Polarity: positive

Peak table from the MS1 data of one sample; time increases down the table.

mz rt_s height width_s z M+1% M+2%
153.140 521 6.1e0 8 - - -
135.977 522 1.7e1 6 - - -
388.211 522 1.2e1 7 - - -
295.916 522 1.1e1 8 - - -
302.877 522 8.6e0 9 - - -
184.935 523 2.2e1 8 - - -
112.523 523 9.1e0 5 - - -
178.999 524 2.1e1 7 - - -
100.967 524 1.8e1 32 - - -
211.444 524 6.1e0 6 - - -
111.975 524 5.1e0 11 - - -
161.977 526 6.1e0 8 - - -
146.968 526 5.1e0 9 - - -
100.283 526 4.0e0 8 - - -
434.171 527 1.4e1 9 - - -
186.934 527 1.2e1 11 - - -
110.985 527 9.6e0 11 - - -
133.935 527 6.1e0 17 - - -
131.983 527 5.1e0 11 - - -
184.941 528 1.8e1 6 - - -
114.975 529 2.5e1 23 - - -
128.959 529 1.6e1 13 - - -
135.981 531 2.3e1 25 - - -
180.001 531 8.1e0 7 - - -
118.968 531 8.1e0 11 - - -
179.004 532 1.8e1 6 - - -
112.967 533 1.5e1 10 - - -
128.039 533 9.1e0 15 - - -
125.974 534 3.1e1 24 - - -
434.176 534 1.9e1 16 - - -
108.523 534 1.6e1 47 - - -
181.934 534 1.4e1 8 - - -
434.686 534 9.1e0 9 - - -
301.883 534 8.1e0 6 - - -
293.900 534 7.1e0 7 - - -
109.518 534 6.1e0 17 - - -
154.976 535 3.0e1 36 - - -
185.932 536 1.7e1 11 - - -
128.964 536 1.6e1 10 - - -
112.962 536 1.5e1 7 - - -
102.016 536 5.1e0 9 - - -
281.066 537 1.2e1 7 - - -
176.958 537 8.1e0 8 - - -
299.888 537 6.1e0 11 - - -
297.099 538 1.3e1 12 - - -
302.872 538 1.0e1 8 - - -
298.877 538 9.7e0 7 - - -
185.937 539 2.5e1 16 - - -
153.973 539 1.2e1 8 - - -
271.877 539 5.1e0 6 - - -
236.191 539 3.0e0 9 - - -
182.975 540 2.4e1 19 - - -
828.464 540 6.1e0 10 - - -
259.866 541 7.1e0 9 - - -
184.941 542 2.2e1 8 - - -
181.936 542 2.1e1 17 - - -
117.939 542 8.1e0 14 - - -
189.940 543 1.1e1 10 - - -
111.983 543 8.1e0 14 - - -
106.914 543 6.1e0 28 - - -
409.188 544 2.9e1 6 - - -
430.246 544 1.2e1 8 - - -
146.967 544 9.1e0 5 - - -
355.124 545 2.8e1 5 - - -
237.027 545 2.3e1 5 - - -
106.082 545 1.8e1 4 - - -
149.950 545 1.7e1 7 - - -
433.264 545 1.5e1 11 - - -
153.141 545 1.0e1 11 - - -
188.984 545 6.1e0 8 - - -
135.939 545 3.8e0 8 - - -
385.187 546 2.9e1 12 - - -
299.880 546 8.1e0 10 - - -
110.983 547 1.0e1 10 - - -
254.876 547 5.1e0 10 - - -
114.978 548 1.9e1 18 - - -
204.990 548 1.8e1 6 - - -
143.000 548 1.7e1 18 - - -
515.088 549 2.3e1 14 - - -
100.964 549 2.2e1 22 - - -
513.091 549 1.3e1 6 - - -
288.301 549 1.2e1 5 - - -
179.084 549 8.3e0 12 - - -
202.435 549 4.1e0 10 - - -
243.904 550 2.5e1 13 - - -
493.132 550 2.0e1 13 - - -
135.978 551 1.2e1 8 - - -
487.127 552 2.6e1 9 - - -
172.985 552 2.5e1 14 - - -
102.098 552 2.2e1 16 - - -
589.061 552 2.1e1 8 - - -
149.031 552 9.5e0 7 - - -
122.079 553 2.9e1 9 - - -
251.036 553 2.2e1 12 - - -
296.094 553 1.2e1 5 - - -
158.014 553 1.2e1 9 - - -
108.970 554 1.7e1 10 - - -
827.329 554 1.4e1 9 - - -
608.757 554 1.2e1 5 - - -
112.524 554 1.0e1 7 - - -
295.097 555 2.8e1 13 - - -
409.185 555 2.8e1 9 - - -
297.097 555 1.7e1 5 - - -
195.009 555 1.6e1 9 - - -
119.058 555 1.3e1 9 - - -
183.976 555 6.1e0 7 - - -
202.435 555 4.1e0 10 - - -
130.976 556 1.2e1 22 - - -
157.004 556 9.1e0 9 - - -
139.998 558 3.4e1 25 - - -
149.946 559 1.3e1 11 - - -
111.971 559 8.0e0 8 - - -
109.519 559 4.1e0 13 - - -
211.937 559 4.1e0 8 - - -
125.972 560 2.4e1 10 - - -
245.897 560 1.6e1 27 - - -
100.970 560 1.5e1 9 - - -
116.977 560 1.1e1 12 - - -
391.304 561 1.3e1 9 - - -
144.975 561 1.1e1 5 - - -
110.981 561 9.0e0 8 - - -
243.899 562 2.8e1 7 - - -
184.940 562 1.8e1 14 - - -
179.006 562 1.5e1 7 - - -
295.907 562 1.0e1 11 - - -
250.879 563 9.1e0 9 - - -
223.999 563 7.1e0 6 - - -
181.941 564 1.8e1 13 - - -
119.969 564 1.6e1 10 - - -
158.019 564 1.5e1 4 - - -
155.984 564 1.3e1 6 - - -
118.969 564 9.1e0 10 - - -
127.979 564 5.1e0 9 - - -
186.994 565 3.1e1 7 - - -
100.465 565 4.9e0 5 - - -
184.937 566 2.2e1 24 - - -
100.095 566 8.1e0 14 - - -
112.966 567 1.9e1 18 - - -
291.911 567 1.1e1 9 - - -
241.898 568 1.0e1 7 - - -
313.922 568 1.0e1 9 - - -
183.934 569 1.4e1 13 - - -
110.977 569 1.2e1 9 - - -
126.976 569 1.1e1 19 - - -
133.938 569 9.2e0 10 - - -
243.902 570 2.5e1 16 1 28 -
114.978 570 1.5e1 13 - - -
100.965 571 2.4e1 7 - - -
109.974 571 1.7e1 17 - - -
124.969 571 1.2e1 7 - - -
158.014 571 1.1e1 19 - - -
211.448 571 6.1e0 24 - - -
288.311 571 6.1e0 5 - - -
159.982 572 1.1e1 9 - - -
103.975 572 7.1e0 8 - - -
149.998 572 7.1e0 8 - - -
260.901 572 6.1e0 7 - - -
100.368 573 9.1e0 7 - - -
135.937 573 6.1e0 14 - - -
119.966 574 1.8e1 20 - - -
101.077 574 1.3e1 9 - - -
313.915 575 1.1e1 5 - - -
149.033 575 9.1e0 14 - - -
405.763 575 4.1e0 6 - - -
316.306 576 1.3e1 12 - - -
293.901 576 1.1e1 5 - - -
100.747 576 6.1e0 8 - - -
179.002 577 1.9e1 26 - - -
108.969 577 1.9e1 11 - - -
102.515 577 1.4e1 18 - - -
451.821 577 3.0e0 6 - - -
245.893 578 1.5e1 4 - - -
284.923 579 1.1e1 10 - - -
281.076 579 8.1e0 11 - - -
225.443 579 3.0e0 9 - - -
100.148 580 7.1e0 12 - - -
112.963 582 1.4e1 8 - - -
124.967 582 1.1e1 10 - - -
116.976 583 1.0e1 12 - - -
149.037 583 9.1e0 9 - - -
106.915 583 7.1e0 22 - - -
258.909 585 1.1e1 16 - - -
144.967 585 8.1e0 6 - - -
161.978 585 7.7e0 11 - - -
140.958 586 2.9e1 9 - - -
102.099 586 6.1e0 11 - - -
154.973 587 2.5e1 11 - - -
143.000 587 1.7e1 20 - - -
101.082 587 1.2e1 6 - - -
308.909 587 7.1e0 8 - - -
189.934 588 1.5e1 13 - - -
114.974 589 2.1e1 14 - - -
252.868 589 8.6e0 8 - - -
100.965 590 1.8e1 9 - - -
149.943 590 1.5e1 7 - - -
179.000 590 1.4e1 11 - - -
267.914 590 1.1e1 9 - - -
100.078 590 6.1e0 11 - - -
188.003 590 3.9e0 6 - - -
111.525 591 1.3e1 9 - - -
155.016 591 4.1e0 9 - - -
101.401 591 3.0e0 11 - - -
102.513 592 1.6e1 50 - - -
130.976 592 1.2e1 11 - - -
126.973 592 9.1e0 13 - - -
133.937 592 6.5e0 15 - - -
174.974 592 6.1e0 8 - - -
125.972 593 2.3e1 62 - - -
112.524 593 1.0e1 7 - - -
159.975 593 8.1e0 14 - - -
113.022 593 6.1e0 14 - - -
128.960 594 2.5e1 14 - - -
140.964 595 3.4e1 13 - - -
185.996 595 1.7e1 7 - - -
153.970 595 1.3e1 8 - - -
108.969 595 1.2e1 21 - - -
124.971 595 9.1e0 6 - - -
121.961 595 4.1e0 7 - - -
187.939 596 2.2e1 8 - - -
149.032 596 6.5e0 18 - - -
241.896 597 1.6e1 11 - - -
111.528 597 9.1e0 7 - - -
191.198 597 7.1e0 6 - - -
266.905 597 5.1e0 5 - - -
109.518 598 6.1e0 31 - - -
182.976 599 2.4e1 21 - - -
112.526 599 8.1e0 5 - - -
102.969 599 7.7e0 10 - - -
599.683 599 3.0e0 8 - - -
154.976 600 2.5e1 21 - - -
128.042 600 9.1e0 10 - - -
116.981 600 7.2e0 12 - - -
185.934 601 2.5e1 29 - - -
189.939 602 1.5e1 9 - - -
267.908 602 1.2e1 6 - - -
124.973 602 7.9e0 7 - - -
187.936 603 2.8e1 12 - - -
140.958 603 2.7e1 7 - - -
153.138 603 1.2e1 6 - - -
110.984 603 1.2e1 5 - - -
179.079 603 5.1e0 11 - - -
135.980 604 2.0e1 33 - - -
111.977 604 6.1e0 11 - - -
102.960 605 1.0e1 5 - - -
184.935 606 2.2e1 14 - - -
181.935 606 1.7e1 22 - - -
291.904 606 8.1e0 8 - - -
215.908 606 4.1e0 9 - - -
243.900 607 2.9e1 54 - - -
100.965 607 1.9e1 30 - - -
297.108 608 1.6e1 7 - - -
107.091 608 5.1e0 7 - - -
149.946 609 1.5e1 10 - - -
244.902 609 1.0e1 7 - - -
128.962 610 1.2e1 5 - - -
126.974 610 8.1e0 20 - - -
186.936 611 1.2e1 14 - - -
211.446 611 8.1e0 9 - - -
144.973 611 3.0e0 9 - - -
183.935 612 1.2e1 7 - - -
158.015 612 9.1e0 20 - - -
224.005 612 8.1e0 18 - - -
112.968 613 1.9e1 31 - - -
108.523 613 1.2e1 16 - - -
192.194 614 1.5e1 12 - - -
110.985 614 8.1e0 8 - - -
119.967 615 1.8e1 13 - - -
419.196 615 1.3e1 4 - - -
149.139 615 1.3e1 8 - - -
108.915 615 6.1e0 6 - - -
142.999 616 2.1e1 13 - - -
153.969 616 1.8e1 17 - - -
373.177 616 6.1e0 9 - - -
417.195 617 2.2e1 8 - - -
179.005 617 1.3e1 13 - - -
157.003 617 1.2e1 6 - - -
111.525 617 9.1e0 12 - - -
149.030 617 4.1e0 8 - - -
153.137 618 2.3e1 13 - - -
163.001 618 2.0e1 9 - - -
333.296 618 1.1e1 8 - - -
209.202 619 3.3e1 16 1 24 -
109.109 619 1.2e1 14 - - -
187.993 619 7.1e0 8 - - -
391.337 620 2.5e1 6 - - -
111.126 620 1.7e1 16 - - -
116.972 620 1.1e1 5 - - -
107.093 620 9.1e0 6 - - -
404.363 620 7.1e0 6 - - -
272.894 621 7.3e0 7 - - -
155.979 621 7.1e0 11 - - -
185.937 622 2.1e1 6 - - -
118.970 622 7.9e0 16 - - -
215.906 622 4.1e0 8 - - -
121.105 623 1.5e1 5 - - -
381.279 624 3.0e1 7 - - -
114.971 624 1.7e1 14 - - -
187.937 625 3.1e1 28 - - -
151.105 625 2.7e1 11 - - -
207.030 625 1.3e1 15 - - -
153.965 625 1.2e1 12 - - -
116.975 625 1.1e1 17 - - -
147.944 625 1.1e1 8 - - -
128.035 625 7.1e0 13 - - -
397.256 625 7.1e0 5 - - -
111.528 626 2.2e1 8 - - -
281.066 626 1.0e1 13 - - -
100.107 626 6.4e0 10 - - -
119.971 627 1.4e1 8 - - -
106.524 627 4.1e0 7 - - -
211.440 628 8.5e0 11 - - -
185.940 629 1.6e1 7 - - -
179.000 629 1.5e1 6 - - -
108.523 629 1.3e1 11 - - -
144.975 629 1.1e1 11 - - -
100.129 629 3.0e0 9 - - -
245.899 630 1.5e1 9 - - -
250.879 630 8.2e0 9 - - -
213.162 632 2.6e1 10 - - -
241.897 632 2.1e1 11 - - -
153.971 633 1.3e1 12 - - -
223.999 633 7.1e0 13 - - -
181.135 634 1.9e1 13 - - -
126.973 634 9.1e0 7 - - -
149.034 634 6.4e0 12 - - -
179.005 635 1.4e1 14 - - -
153.137 635 1.2e1 5 - - -
118.969 635 8.1e0 9 - - -
185.937 636 1.9e1 9 - - -
101.082 637 1.2e1 8 - - -
154.978 638 2.1e1 10 - - -
267.910 638 1.4e1 12 - - -
179.088 638 6.1e0 11 - - -
140.961 639 3.1e1 22 - - -
125.974 639 1.7e1 4 - - -
113.021 639 7.1e0 9 - - -
147.948 640 2.1e1 14 - - -
142.997 640 1.6e1 8 - - -
241.902 640 1.4e1 11 - - -
183.938 640 1.3e1 8 - - -
304.271 640 7.2e0 6 - - -
188.993 640 5.1e0 5 - - -
189.937 641 1.4e1 12 - - -
476.301 641 1.3e1 13 - - -
285.854 641 4.1e0 10 - - -
109.517 641 4.1e0 11 - - -
111.526 642 2.3e1 5 - - -
185.933 642 1.6e1 7 - - -
112.526 642 1.2e1 8 - - -
293.899 642 1.1e1 7 - - -
274.918 642 4.1e0 7 - - -
146.969 642 4.1e0 8 - - -
108.970 643 1.0e1 12 - - -
102.019 643 7.5e0 14 - - -
109.978 644 9.1e0 6 - - -
126.968 645 8.1e0 12 - - -
135.935 645 3.0e0 19 - - -
181.936 646 1.6e1 12 - - -
245.895 646 1.4e1 7 - - -
112.966 646 1.4e1 7 - - -
100.969 647 1.9e1 9 - - -
518.353 648 1.8e1 10 - - -
102.016 648 7.0e0 12 - - -
130.980 648 6.1e0 10 - - -
244.908 649 6.1e0 6 - - -
137.975 650 3.0e1 34 - - -
187.937 650 2.3e1 8 - - -
100.964 650 2.2e1 18 - - -
267.912 650 1.4e1 7 - - -
281.066 650 1.1e1 7 - - -
313.916 650 7.3e0 9 - - -
243.898 651 3.1e1 9 - - -
135.978 651 1.8e1 14 - - -
133.938 652 9.1e0 9 - - -
297.101 653 2.1e1 19 - - -
189.936 653 2.0e1 11 - - -
281.063 653 1.5e1 5 - - -
109.972 653 1.2e1 8 - - -
111.975 653 1.1e1 9 - - -
100.817 653 4.0e0 11 - - -
204.924 653 3.0e0 9 - - -
144.972 654 1.3e1 11 - - -
111.526 655 2.2e1 6 - - -
171.159 655 7.1e0 13 - - -
153.972 656 1.3e1 7 - - -
391.307 656 1.1e1 8 - - -
161.982 656 7.1e0 36 - - -
106.914 656 6.1e0 6 - - -
252.876 657 1.1e1 11 - - -
108.521 658 1.5e1 5 - - -
124.970 658 1.3e1 8 - - -
101.080 658 1.2e1 5 - - -
223.073 658 9.1e0 12 - - -
143.002 659 1.4e1 7 - - -
110.979 659 7.8e0 12 - - -
106.526 659 6.1e0 17 - - -
293.905 661 1.2e1 8 - - -
108.971 661 9.1e0 8 - - -
119.966 662 1.5e1 20 - - -
109.977 663 1.0e1 11 - - -
